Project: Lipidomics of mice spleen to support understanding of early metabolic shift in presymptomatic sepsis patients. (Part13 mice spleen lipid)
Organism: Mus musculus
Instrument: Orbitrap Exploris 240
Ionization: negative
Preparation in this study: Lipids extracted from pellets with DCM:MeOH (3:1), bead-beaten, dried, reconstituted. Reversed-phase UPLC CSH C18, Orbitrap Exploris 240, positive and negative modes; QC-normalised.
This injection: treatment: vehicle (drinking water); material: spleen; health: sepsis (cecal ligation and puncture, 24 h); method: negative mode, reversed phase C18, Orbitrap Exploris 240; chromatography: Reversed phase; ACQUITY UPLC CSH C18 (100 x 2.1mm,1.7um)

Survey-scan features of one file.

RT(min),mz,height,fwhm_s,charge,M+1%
0.33,235.926,4.2e5,3,-,-
0.33,249.978,3.0e5,3,-,-
0.33,225.897,2.5e5,5,-,-
0.33,239.949,2.2e5,3,-,-
0.33,352.854,1.0e5,3,-,-
0.53,221.842,8.3e5,6,-,-
0.53,261.892,2.0e5,5,-,-
0.53,492.109,1.8e5,3,-,-
0.53,494.106,1.7e5,3,-,-
0.53,223.840,1.6e5,3,-,-
0.53,303.939,1.4e5,10,-,-
0.53,217.850,1.0e5,3,-,-
0.54,255.822,7.4e5,3,-,-
0.54,257.819,6.8e5,3,-,-
0.54,209.834,5.5e5,3,-,-
0.54,245.043,2.6e5,2,-,-
0.54,259.816,2.1e5,3,-,-
0.54,219.892,2.0e5,3,-,-
0.54,221.889,2.0e5,3,-,-
0.54,299.866,1.6e5,3,-,-
0.54,341.913,1.5e5,2,-,-
0.54,339.916,1.5e5,3,-,-
0.54,297.869,1.4e5,3,-,-
0.55,228.846,5.9e5,2,-,-
0.55,242.898,5.2e5,2,-,-
0.55,230.843,3.8e5,2,-,-
0.55,244.895,3.8e5,2,-,-
0.55,278.828,2.2e5,2,-,-
0.55,242.080,1.0e5,3,-,-
0.57,267.074,2.5e5,3,-,-
0.58,243.062,2.3e5,3,-,-
0.59,280.952,2.1e5,3,-,-
0.59,248.960,1.8e5,7,-,-
0.59,378.918,1.4e5,17,-,-
0.59,264.934,1.2e5,3,-,-
0.61,282.989,2.3e5,6,-,-
0.61,435.957,2.0e5,3,-,-
0.61,394.892,1.2e5,8,-,-
0.63,253.965,1.1e5,5,-,-
0.63,283.938,1.1e5,3,-,-
0.63,326.904,1.0e5,6,-,-
0.63,204.974,1.0e5,8,-,-
0.64,328.995,8.0e5,5,1,13
0.64,339.955,5.6e5,5,1,21
0.64,342.992,5.4e5,5,1,22
0.64,228.960,4.3e5,6,-,-
0.64,221.025,3.7e5,9,-,-
0.64,230.958,3.1e5,5,-,-
0.64,260.932,2.9e5,4,-,-
0.64,262.930,2.0e5,5,-,-
0.64,251.966,1.7e5,5,-,-
0.64,296.987,1.4e5,5,-,-
0.64,387.000,1.1e5,4,-,-
0.64,205.044,1.1e5,4,-,-
0.65,282.009,6.7e5,5,-,-
0.65,535.996,6.5e5,4,1,46
0.65,283.006,4.9e5,5,-,-
0.65,459.998,4.9e5,4,1,37
0.65,225.008,4.6e5,4,-,-
0.65,224.027,4.4e5,4,-,-
0.65,225.025,2.9e5,5,-,-
0.65,325.017,2.6e5,5,1,18
0.65,242.176,2.5e5,4,-,-
0.65,355.009,2.0e5,5,-,-
0.65,253.015,1.6e5,5,-,-
0.65,431.045,1.6e5,3,-,-
0.65,241.039,1.5e5,5,-,-
0.65,369.228,1.5e5,5,-,-
0.65,226.966,1.4e5,8,-,-
0.65,507.043,1.3e5,3,-,-
0.65,521.981,1.2e5,3,-,-
0.65,252.996,1.1e5,12,-,-
0.66,309.963,7.2e5,5,1,15
0.66,384.000,5.1e5,4,1,25
0.66,385.961,4.2e5,5,1,28
0.66,219.060,2.8e5,5,-,-
0.66,355.047,1.8e5,4,-,-
0.66,297.022,1.4e5,5,-,-
0.66,329.013,1.3e5,5,-,-
0.66,255.945,1.3e5,5,-,-
0.66,357.966,1.2e5,4,-,-
0.67,289.906,5.6e5,5,1,14
0.67,301.931,5.1e5,5,1,11
0.67,365.903,4.6e5,5,1,21
0.67,319.080,1.7e5,5,-,-
0.67,610.015,1.5e5,3,1,50
0.67,373.936,1.1e5,4,-,-
0.67,254.937,1.1e5,5,-,-
0.67,349.916,1.1e5,5,-,-
0.68,341.049,2.2e5,8,-,-
0.71,219.845,3.0e5,4,-,-
0.71,321.059,2.0e5,3,-,-
0.71,207.837,1.5e5,4,-,-
0.71,205.840,1.5e5,3,-,-
0.71,426.952,1.4e5,3,-,-
0.71,217.866,1.3e5,5,-,-
0.71,407.940,1.2e5,3,-,-
0.72,439.922,2.0e5,3,-,-
0.72,401.950,1.3e5,5,-,-
0.72,461.019,1.1e5,5,-,-
